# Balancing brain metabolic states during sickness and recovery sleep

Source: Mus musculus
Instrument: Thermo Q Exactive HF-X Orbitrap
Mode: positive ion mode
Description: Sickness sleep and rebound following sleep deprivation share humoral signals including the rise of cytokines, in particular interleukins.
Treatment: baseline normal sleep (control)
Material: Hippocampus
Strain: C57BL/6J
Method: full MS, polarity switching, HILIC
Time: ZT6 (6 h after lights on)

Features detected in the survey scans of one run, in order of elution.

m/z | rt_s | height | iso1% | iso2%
518.0918 | 514 | 1.2e6 | - | -
469.1972 | 514 | 9.4e5 | - | -
378.0466 | 514 | 8.0e5 | - | -
344.0726 | 514 | 7.8e5 | - | -
166.0623 | 514 | 7.0e5 | - | -
71.0719 | 514 | 6.7e5 | - | -
643.1060 | 514 | 6.4e5 | - | -
768.6213 | 514 | 6.3e5 | - | -
261.6044 | 515 | 3.1e6 | - | -
233.1131 | 515 | 1.7e6 | - | -
86.0962 | 515 | 1.7e6 | - | -
126.0157 | 515 | 1.1e6 | - | -
223.0963 | 515 | 9.4e5 | - | -
98.9824 | 515 | 6.6e5 | - | -
751.5953 | 515 | 6.5e5 | - | -
336.0867 | 516 | 4.7e6 | - | -
515.2123 | 516 | 3.2e6 | - | -
98.9841 | 516 | 3.0e6 | - | -
283.1094 | 516 | 2.6e6 | - | -
126.0260 | 516 | 2.4e6 | - | -
876.1086 | 516 | 2.3e6 | - | -
262.6044 | 516 | 1.4e6 | - | -
446.1587 | 516 | 1.1e6 | - | -
469.0700 | 516 | 6.6e5 | - | -
203.1388 | 516 | 4.0e5 | - | -
126.0249 | 517 | 3.7e6 | - | -
258.1270 | 518 | 1.7e6 | - | -
259.3200 | 518 | 1.5e6 | - | -
129.0909 | 519 | 9.3e5 | - | -
230.0955 | 520 | 4.6e6 | - | -
215.0694 | 520 | 3.2e6 | - | -
94.0620 | 520 | 1.4e6 | - | -
426.0464 | 522 | 2.2e6 | - | -
91.0582 | 524 | 2.4e6 | - | -
264.1430 | 525 | 3.5e6 | - | -
87.0787 | 525 | 3.2e6 | - | -
72.0552 | 525 | 2.7e6 | - | -
132.5204 | 525 | 2.2e6 | - | -
131.6350 | 525 | 1.9e6 | - | -
65.7853 | 525 | 1.8e6 | - | -
